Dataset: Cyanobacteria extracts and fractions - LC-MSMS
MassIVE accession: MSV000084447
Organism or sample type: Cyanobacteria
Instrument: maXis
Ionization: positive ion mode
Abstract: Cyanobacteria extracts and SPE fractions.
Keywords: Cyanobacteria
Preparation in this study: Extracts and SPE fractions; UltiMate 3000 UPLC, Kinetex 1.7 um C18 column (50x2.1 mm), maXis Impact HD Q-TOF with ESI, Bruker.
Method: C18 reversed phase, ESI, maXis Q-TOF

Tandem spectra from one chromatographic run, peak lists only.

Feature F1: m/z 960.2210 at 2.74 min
strong (>30%): 339.185 341.196 644.010
medium (5-30%): 340.182 342.199 343.218 357.199 622.030 645.010 646.024
weak (<5%): 337.176 773.749

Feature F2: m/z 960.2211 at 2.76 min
strong (>30%): 339.183 341.196 644.012
medium (5-30%): 340.189 357.193 645.012
weak (<5%): 285.003 337.161 342.196

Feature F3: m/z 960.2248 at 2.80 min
strong (>30%): 339.184 341.201 644.010
medium (5-30%): 226.933 340.186 342.210 357.198 645.009
weak (<5%): 337.166 358.194 509.372 622.022

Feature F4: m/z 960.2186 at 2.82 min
strong (>30%): 339.182 341.197 644.009
medium (5-30%): 339.280 340.184 342.194 343.210 345.229 357.197 645.013
weak (<5%): 648.771

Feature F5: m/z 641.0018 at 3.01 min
strong (>30%): 291.148 434.879 602.025 622.030
medium (5-30%): 478.817 638.147

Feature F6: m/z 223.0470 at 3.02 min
strong (>30%): 190.983 207.013 208.994
medium (5-30%): 73.015 91.029 137.039 151.001 158.947 169.016 170.997 176.964 191.982 194.973 196.954 207.048 208.013 209.994 210.989 214.971

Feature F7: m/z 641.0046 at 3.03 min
strong (>30%): 602.019
medium (5-30%): 462.890 504.862 534.847 603.025 622.025 641.003

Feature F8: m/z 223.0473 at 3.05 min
strong (>30%): 190.982 207.014 208.994
medium (5-30%): 73.015 132.990 151.002 169.012 178.946 180.960 191.983 208.016 209.994 210.993
weak (<5%): 84.930 158.950 162.948 170.997 189.002 192.980 194.977 196.955 214.969

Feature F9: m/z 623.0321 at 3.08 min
strong (>30%): 477.985 540.004 623.032
medium (5-30%): 289.932 331.943 351.953 393.965 413.971 415.966 455.982 457.979 475.990 541.007 558.015

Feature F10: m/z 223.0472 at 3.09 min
strong (>30%): 190.982 207.016 208.995
medium (5-30%): 73.015 84.930 102.943 105.040 109.075 169.014 176.962 189.002 191.137 191.983 192.978 208.015 209.999 210.991

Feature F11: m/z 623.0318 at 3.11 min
strong (>30%): 477.985 540.004 623.032
medium (5-30%): 289.931 331.943 351.951 393.964 413.971 415.966 455.982 457.978 475.990 541.007 558.016
weak (<5%): 125.966 269.924 291.927 353.946 395.961 478.979 559.019

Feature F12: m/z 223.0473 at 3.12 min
strong (>30%): 190.982 207.016 208.994
medium (5-30%): 84.931 151.001 158.945 176.960 191.980 194.979 209.991

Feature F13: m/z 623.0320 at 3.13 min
strong (>30%): 540.004 623.032
medium (5-30%): 289.931 331.945 351.951 393.964 413.971 415.966 455.983 457.978 475.990 477.986 541.006 558.015
weak (<5%): 290.916 373.958

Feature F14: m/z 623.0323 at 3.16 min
strong (>30%): 477.984 540.004 623.032
medium (5-30%): 289.932 331.943 351.950 393.963 413.971 415.966 455.984 457.979 475.990 541.005 558.015
weak (<5%): 353.947

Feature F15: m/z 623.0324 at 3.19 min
strong (>30%): 477.986 540.005 623.033
medium (5-30%): 289.930 331.944 351.952 393.964 413.970 415.967 455.982 457.979 475.989 541.008 558.015
weak (<5%): 287.934 290.915 291.927 353.947 373.956

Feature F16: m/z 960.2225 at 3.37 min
strong (>30%): 339.183 644.011
medium (5-30%): 226.932 288.919 340.189 341.196 342.205 343.215 357.196 622.034 624.740 645.013

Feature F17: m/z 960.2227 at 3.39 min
strong (>30%): 339.184 341.199 644.010
medium (5-30%): 158.941 340.185 342.202 357.186 536.953 645.011 716.766 755.740

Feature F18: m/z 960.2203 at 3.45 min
strong (>30%): 339.183 341.195 644.011
medium (5-30%): 226.933 340.185 342.199 357.195 645.015
weak (<5%): 330.896 343.213 646.023

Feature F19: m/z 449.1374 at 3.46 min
strong (>30%): 196.061 413.159 449.138
medium (5-30%): 125.071 129.022 142.063 152.032 162.898 187.034 197.063 209.089 218.077 220.069 228.089 229.092 395.154 414.163 415.160
weak (<5%): 79.025 168.062 178.048 186.049

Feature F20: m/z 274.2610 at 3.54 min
strong (>30%): 274.261
medium (5-30%): 88.047 102.064 106.058 256.249
weak (<5%): 84.928 98.960 99.959 114.892 140.894 156.868 158.911 170.937 176.917 188.947 229.979 230.231 231.234 232.908 257.257

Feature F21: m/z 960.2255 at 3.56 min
strong (>30%): 339.182 341.200 644.011
medium (5-30%): 158.942 340.185 357.193 622.033 645.015 646.010
weak (<5%): 342.199

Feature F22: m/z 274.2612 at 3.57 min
strong (>30%): 274.261
medium (5-30%): 84.929 88.046 102.063 106.058 230.232 256.247
weak (<5%): 70.033 99.959 117.042 148.988 152.925 158.907 160.901 180.912 196.886 204.917 206.960 212.218 257.258

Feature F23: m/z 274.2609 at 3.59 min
strong (>30%): 274.261
medium (5-30%): 88.047 102.065 106.059 230.233 256.250
weak (<5%): 84.928 99.959 117.974 136.950 148.988 170.939 192.891 211.965 230.940

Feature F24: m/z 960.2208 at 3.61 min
strong (>30%): 339.185 644.012
medium (5-30%): 340.184 341.200 343.215 357.194 622.017 645.013 646.022

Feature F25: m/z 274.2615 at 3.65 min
strong (>30%): 274.260
medium (5-30%): 88.047 99.959 106.059 158.908 230.237 256.251
weak (<5%): 70.034 84.931 102.065 109.075 152.925 188.950 206.962 211.967 230.941

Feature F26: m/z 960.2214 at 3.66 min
strong (>30%): 339.183 644.010
medium (5-30%): 288.920 340.188 341.193 342.202 357.197 645.019 856.639

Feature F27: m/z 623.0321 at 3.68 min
strong (>30%): 540.005 623.032
medium (5-30%): 331.945 351.952 393.964 413.971 415.966 455.982 475.989 477.986 541.007 558.016
weak (<5%): 289.930 290.916 353.947 457.978 478.980

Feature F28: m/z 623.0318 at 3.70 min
strong (>30%): 477.985 540.004 623.032
medium (5-30%): 289.931 331.944 351.951 393.964 413.971 415.967 455.983 457.980 475.990 541.006 558.016
weak (<5%): 269.924 353.947 373.956 559.018

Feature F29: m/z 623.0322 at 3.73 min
strong (>30%): 477.986 540.005 623.033
medium (5-30%): 289.931 331.944 351.953 393.964 413.970 415.966 455.983 457.981 475.990 541.007 558.016
weak (<5%): 125.967 269.923 287.936 290.915 291.927 353.947 395.960 478.982

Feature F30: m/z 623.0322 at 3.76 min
strong (>30%): 540.004 623.032
medium (5-30%): 289.932 331.945 351.951 393.963 413.970 415.967 455.984 475.989 477.985 541.007 558.015
weak (<5%): 269.924 291.927 395.960 457.977

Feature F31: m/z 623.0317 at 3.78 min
strong (>30%): 477.986 540.004 558.015 623.032
medium (5-30%): 331.944 351.950 393.963 413.970 415.967 455.982 457.980 475.989 541.006
weak (<5%): 289.932 290.915 353.946 478.983

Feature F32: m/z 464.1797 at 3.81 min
strong (>30%): 141.046 158.075 186.073
medium (5-30%): 82.003 91.024 114.027 115.029 131.061 142.050 143.051 159.076 169.043 201.072 218.102
weak (<5%): 116.034 144.058 168.058 170.047 187.058 223.049 225.026 387.181

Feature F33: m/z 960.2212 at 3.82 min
strong (>30%): 339.183 343.214 644.012
medium (5-30%): 170.943 340.189 341.194 357.198 359.201 620.826 643.831 702.823

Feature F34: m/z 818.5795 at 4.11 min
strong (>30%): 142.064 227.159 255.157 340.250 453.338 454.339 566.425 567.431
medium (5-30%): 114.066 196.114 256.160 341.250 455.345 568.435
weak (<5%): 86.066 143.068 197.113 228.163 299.051 368.249 450.189 541.230

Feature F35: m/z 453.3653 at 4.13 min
strong (>30%): 210.168
medium (5-30%): 209.182 211.171 227.197
weak (<5%): 95.056 111.052 162.897 206.910 240.232 256.892 294.890 437.339

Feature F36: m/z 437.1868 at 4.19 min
strong (>30%): 437.190
medium (5-30%): 435.262
weak (<5%): 216.930 304.881 347.084

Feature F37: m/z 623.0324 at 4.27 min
strong (>30%): 477.986 540.004 623.032
medium (5-30%): 331.944 351.950 393.963 413.969 415.967 455.984 457.978 475.990 541.006 558.014
weak (<5%): 269.922 289.932 353.945 395.960 478.982

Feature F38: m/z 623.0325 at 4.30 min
strong (>30%): 477.985 540.004 623.032
medium (5-30%): 331.944 351.951 393.964 413.970 415.966 455.984 457.979 475.990 541.007 558.015
weak (<5%): 289.931 353.946 373.958 395.962

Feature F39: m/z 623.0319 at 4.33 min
strong (>30%): 540.004 623.031
medium (5-30%): 331.943 351.952 393.965 413.971 415.967 455.982 457.979 475.990 477.985 541.008 558.015
weak (<5%): 289.931 329.948 353.946 373.956

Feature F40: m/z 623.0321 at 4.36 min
strong (>30%): 477.985 540.004 623.032
medium (5-30%): 289.931 331.943 351.951 393.964 413.971 415.966 455.984 457.977 475.991 541.007 558.015
weak (<5%): 269.923 290.915 353.947

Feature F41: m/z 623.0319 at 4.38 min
strong (>30%): 477.985 540.004 558.015 623.032
medium (5-30%): 289.932 331.943 351.952 373.956 393.964 413.971 415.966 455.983 457.980 475.990 541.006
weak (<5%): 287.935 291.927 311.937 333.940 353.946 478.985

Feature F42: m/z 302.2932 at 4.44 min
strong (>30%): 302.292
medium (5-30%): 106.059 130.978 284.284
weak (<5%): 70.032 88.045 107.061 131.061 136.900 148.992 150.987 167.007 172.100 187.132 198.918 211.130 224.902 272.934

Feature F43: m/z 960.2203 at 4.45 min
strong (>30%): 340.271 644.010
medium (5-30%): 339.188 340.185 341.200 341.276 342.275 357.200 645.022
weak (<5%): 251.138 746.023

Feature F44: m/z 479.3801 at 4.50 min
strong (>30%): 116.045 420.306 479.379
medium (5-30%): 93.043 112.051 158.059 159.062 162.899 214.898 363.189 402.291 403.293 421.316
weak (<5%): 250.164 253.028

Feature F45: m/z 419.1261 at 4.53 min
strong (>30%): 211.109
medium (5-30%): 180.064 212.113
weak (<5%): 99.994 154.046 173.017 181.069 213.106

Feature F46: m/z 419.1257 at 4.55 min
strong (>30%): 211.109
medium (5-30%): 154.046 180.065 212.112
weak (<5%): 99.994 111.995 168.064 173.016 181.066 182.063 213.106

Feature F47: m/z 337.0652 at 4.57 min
strong (>30%): 206.913 319.217
medium (5-30%): 112.059 159.096 162.899 165.069 185.116 258.869

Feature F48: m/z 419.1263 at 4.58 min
strong (>30%): 211.109
medium (5-30%): 154.048 180.064 212.113
weak (<5%): 99.994 103.003 110.069 111.996 138.104 168.063 173.012 181.072 213.105 214.939 232.912 331.941

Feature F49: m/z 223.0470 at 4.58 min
strong (>30%): 190.982 207.012 208.994
medium (5-30%): 73.017 130.979 134.916 169.014 178.983 191.983 192.983 194.976 196.953 199.978 208.016 209.994 210.990 214.972

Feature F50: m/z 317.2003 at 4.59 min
strong (>30%): 225.026
medium (5-30%): 91.026 95.059 105.042 107.058 119.060 135.091 145.077 147.093 157.081 161.078 162.898 171.094 197.113 207.015 209.010 223.047 226.030 227.009 281.040 283.020 299.047

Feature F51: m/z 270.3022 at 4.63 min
strong (>30%): 186.203 270.302
weak (<5%): 84.930 95.057 102.101 132.903 145.078 151.964 159.097 184.187 185.192 187.204 248.991

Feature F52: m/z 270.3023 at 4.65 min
strong (>30%): 270.302
medium (5-30%): 186.202
weak (<5%): 85.072 98.959 100.086 102.100 103.106 117.972 136.950 154.961 184.188 187.206 198.937

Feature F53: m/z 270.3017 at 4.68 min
strong (>30%): 186.202 270.302
weak (<5%): 84.930 85.069 102.100 116.975 145.025 160.900 183.024 184.187 185.194 187.207 194.930

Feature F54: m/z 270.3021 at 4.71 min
strong (>30%): 270.301
medium (5-30%): 186.202
weak (<5%): 102.098 130.979 131.062 132.904 140.895 158.170 160.904 184.187 187.204 206.914

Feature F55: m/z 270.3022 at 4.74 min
strong (>30%): 186.202 270.302
medium (5-30%): 187.205
weak (<5%): 98.958 102.101 130.981 134.940 145.069 156.872 157.010 157.876 162.896 176.926 184.188 198.926

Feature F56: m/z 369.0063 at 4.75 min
strong (>30%): 109.074
medium (5-30%): 107.057 110.079 147.092 173.113
weak (<5%): 67.025 69.036 119.061 120.950 121.039 145.079 170.088 174.976 186.120 198.883 224.904 229.143 267.198 350.146

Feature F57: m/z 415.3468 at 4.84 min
strong (>30%): 115.060 116.045
medium (5-30%): 70.034 97.050 112.050 119.061 130.976 133.072 206.913 234.986 247.228 282.262 315.119 361.308 380.308 397.331 398.329
weak (<5%): 117.045

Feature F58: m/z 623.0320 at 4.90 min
strong (>30%): 477.986 540.004 623.033
medium (5-30%): 289.930 331.944 351.951 393.963 413.970 415.966 455.982 457.978 475.991 541.005 558.016
weak (<5%): 269.925 290.916 291.926 349.956 353.947 395.959 478.986

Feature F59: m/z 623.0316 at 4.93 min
strong (>30%): 477.985 540.004 623.031
medium (5-30%): 289.931 331.945 351.951 393.964 413.971 415.966 455.982 475.989 541.006 558.014
weak (<5%): 125.966 287.935 290.916 333.939 353.947 395.960 457.979

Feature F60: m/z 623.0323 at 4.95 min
strong (>30%): 477.986 540.004 623.032
medium (5-30%): 289.930 291.927 331.944 351.951 393.964 413.971 415.966 455.983 457.980 475.989 541.007 558.015
weak (<5%): 125.967 269.924 290.915 333.940 353.948 373.957 478.983
